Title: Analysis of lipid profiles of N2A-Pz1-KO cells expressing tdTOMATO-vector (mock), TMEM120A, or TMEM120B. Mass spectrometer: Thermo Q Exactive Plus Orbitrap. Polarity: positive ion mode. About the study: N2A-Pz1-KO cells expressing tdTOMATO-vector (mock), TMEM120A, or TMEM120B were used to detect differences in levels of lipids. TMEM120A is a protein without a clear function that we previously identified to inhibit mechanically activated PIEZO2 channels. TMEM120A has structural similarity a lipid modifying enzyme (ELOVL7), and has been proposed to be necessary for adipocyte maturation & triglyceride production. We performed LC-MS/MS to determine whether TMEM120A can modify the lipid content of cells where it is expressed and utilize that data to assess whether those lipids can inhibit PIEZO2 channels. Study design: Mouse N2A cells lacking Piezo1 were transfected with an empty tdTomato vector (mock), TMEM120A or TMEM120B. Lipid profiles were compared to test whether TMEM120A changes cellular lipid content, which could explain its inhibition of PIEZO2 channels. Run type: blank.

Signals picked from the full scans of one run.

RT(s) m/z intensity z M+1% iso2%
1278 567.912 3.1e4 - - -
1280 533.920 1.4e4 - - -
1282 309.019 2.4e4 - - -
1284 437.287 4.3e4 - - -
1284 408.309 2.1e4 - - -
1284 411.245 1.9e4 - - -
1286 301.177 2.5e4 - - -
1286 442.326 2.2e4 - - -
1286 304.261 4.6e4 - - -
1287 615.887 2.6e4 - - -
1287 554.968 2.5e4 - - -
1288 567.915 3.4e4 - - -
1289 329.242 3.5e4 - - -
1289 436.254 1.4e4 - - -
1291 436.240 1.9e4 - - -
1292 337.329 1.4e4 - - -
1292 369.384 1.5e4 - - -
1293 533.921 1.4e4 - - -
1294 433.330 1.6e4 - - -
1296 383.214 2.0e4 - - -
1297 567.914 3.3e4 - - -
1297 305.104 1.6e4 - - -
1298 508.004 1.4e4 - - -
1301 355.283 1.6e4 - - -
1301 567.915 3.6e4 - - -
1302 615.923 2.4e4 - - -
1302 372.166 1.5e4 - - -
1302 378.978 1.4e4 - - -
1303 567.914 2.7e4 - - -
1305 399.308 1.6e4 - - -
1307 537.535 1.4e4 - - -
1307 343.172 1.4e4 - - -
1308 567.913 3.6e4 - - -
1308 332.292 1.6e4 - - -
1315 414.269 2.7e4 - - -
1317 376.318 1.4e4 - - -
1318 567.914 3.1e4 - - -
1320 332.212 1.6e4 - - -
1320 487.359 2.6e4 - - -
1321 530.224 2.5e4 - - -
1321 589.530 1.6e4 - - -
1321 313.234 3.4e4 - - -
1321 305.157 3.0e4 - - -
1321 357.261 2.0e4 - - -
1321 567.915 1.9e4 - - -
1321 332.906 1.7e4 - - -
1321 544.240 1.4e4 - - -
1323 502.193 4.7e4 1 30 -
1323 507.148 1.6e4 - - -
1323 567.916 1.9e4 - - -
1323 312.362 1.4e4 - - -
1324 543.146 3.6e4 - - -
1324 435.199 1.4e4 - - -
1325 344.228 2.5e4 - - -
1325 481.262 2.6e4 - - -
1326 652.412 2.1e4 - - -
1326 525.289 1.9e4 - - -
1326 453.209 1.8e4 - - -
1326 349.183 1.7e4 - - -
1326 345.188 1.7e4 - - -
1326 520.333 5.2e4 - - -
1326 393.209 2.3e4 - - -
1326 329.932 2.1e4 - - -
1326 441.209 1.7e4 - - -
1326 497.995 1.4e4 - - -
1327 564.359 4.0e4 1 31 -
1327 411.935 2.6e4 - - -
1327 608.385 2.6e4 1 30 -
1327 565.128 2.3e4 - - -
1327 518.204 2.2e4 - - -
1327 438.954 1.6e4 - - -
1327 397.183 1.6e4 - - -
1328 554.906 1.9e4 - - -
1328 569.315 1.6e4 - - -
1328 470.976 1.4e4 - - -
1328 437.236 2.9e4 - - -
1328 493.938 2.2e4 - - -
1328 373.219 2.0e4 - - -
1328 696.438 1.8e4 - - -
1328 399.199 1.5e4 - - -
1328 579.998 1.4e4 - - -
1328 328.954 1.4e4 - - -
1328 356.950 1.4e4 - - -
1329 432.281 5.8e4 1 23 -
1329 477.310 1.6e4 - - -
1329 401.207 1.5e4 - - -
1329 329.157 1.4e4 - - -
1329 413.017 4.2e4 - - -
1330 331.014 5.6e4 - - -
1330 425.215 2.4e4 - - -
1330 361.153 1.6e4 - - -
1330 489.210 1.5e4 - - -
1330 388.254 4.4e4 - - -
1331 326.957 3.9e4 - - -
1331 400.181 2.4e4 - - -
1331 599.986 2.1e4 - - -
1331 492.961 1.7e4 - - -
1331 517.983 4.8e4 - - -
1331 569.433 3.4e4 - - -
1331 681.989 1.5e4 - - -
1331 325.113 1.4e4 - - -
1332 495.021 4.1e4 1 20 -
1332 305.138 1.6e4 - - -
1332 659.027 1.5e4 - - -
1332 366.139 4.1e4 - - -
1332 577.024 3.3e4 1 22 -
1332 572.967 2.8e4 - - -
1332 457.272 2.3e4 1 35 -
1332 582.996 1.5e4 - - -
1332 421.233 1.5e4 - - -
1332 312.004 1.4e4 - - -
1333 490.964 4.9e4 - - -
1333 429.240 2.1e4 - - -
1333 447.109 2.0e4 - - -
1333 335.120 2.0e4 - - -
1333 453.262 1.9e4 1 35 -
1333 654.970 1.8e4 - - -
1333 381.252 1.5e4 - - -
1333 338.003 3.2e4 - - -
1333 481.293 3.0e4 1 27 -
1333 315.178 2.5e4 - - -
1333 500.992 2.3e4 - - -
1333 353.079 2.3e4 - - -
1333 570.437 1.5e4 - - -
1334 365.278 3.5e4 1 19 -
1334 346.010 3.0e4 - - -
1334 761.017 2.0e4 - - -
1334 303.142 2.0e4 - - -
1334 419.970 1.4e4 - - -
1334 679.014 4.7e4 - - -
1334 638.999 2.3e4 - - -
1334 381.110 2.3e4 - - -
1334 313.005 1.7e4 - - -
1335 448.979 2.7e4 - - -
1335 418.989 2.3e4 - - -
1335 409.272 1.8e4 - - -
1335 965.514 1.5e4 1 53 -
1335 391.131 4.9e4 1 27 -
1335 333.973 3.1e4 - - -
1335 556.996 2.8e4 - - -
1335 530.982 1.8e4 - - -
1335 366.013 1.5e4 - - -
1336 366.976 3.9e4 - - -
1336 493.014 2.6e4 - - -
1336 352.248 2.6e4 - - -
1336 448.016 2.0e4 - - -
1336 989.514 1.5e4 1 57 -
1336 530.019 1.4e4 - - -
1336 575.017 1.4e4 - - -
1336 317.115 2.8e4 - - -
1336 967.530 2.0e4 1 55 -
1337 328.927 2.3e4 - - -
1337 410.930 1.8e4 - - -
1337 492.933 1.5e4 - - -
1337 376.298 4.3e4 - - -
1337 326.098 3.8e4 1 14 -
1337 790.560 2.2e4 - - -
1337 590.995 1.5e4 - - -
1341 354.226 1.9e4 - - -
1343 508.992 3.2e4 - - -
1343 984.559 3.0e4 1 54 -
1343 988.590 1.4e4 1 54 -
1343 962.575 2.2e4 1 53 -
1344 960.559 2.4e4 1 54 -
1344 370.995 1.4e4 - - -
1345 986.575 1.9e4 - - -
1348 359.996 1.4e4 - - -
1350 389.016 1.7e4 - - -
1350 349.001 1.4e4 1 25 -
1351 486.997 4.2e4 - - -
1351 367.070 1.8e4 - - -
1355 345.124 5.0e4 - - -
1355 446.981 1.9e4 1 23 -
1355 324.988 2.6e4 - - -
1355 325.023 1.8e4 1 28 -
1356 383.048 4.0e4 - - -
1356 481.982 1.5e4 1 43 -
1357 321.053 2.1e4 - - -
1357 302.045 1.4e4 - - -
1358 522.968 2.6e4 - - -
1358 301.008 1.5e4 - - -
1358 562.983 3.4e4 - - -
1358 459.034 2.7e4 - - -
1358 660.963 2.3e4 - - -
1358 422.966 1.4e4 - - -
1359 364.978 5.4e4 - - -
1359 399.025 5.2e4 1 16 12
1359 398.976 3.1e4 - - -
1359 323.991 2.2e4 - - -
1359 598.953 1.5e4 - - -
1359 353.978 2.4e4 - - -
1360 361.065 2.9e4 - - -
1360 419.019 1.4e4 - - -
1360 357.938 1.8e4 - - -
1361 380.956 3.8e4 - - -
1361 556.966 2.3e4 1 26 -
1361 320.056 1.5e4 - - -
1361 440.965 4.1e4 - - -
1362 654.946 3.1e4 1 21 -
1362 638.969 1.7e4 1 29 -
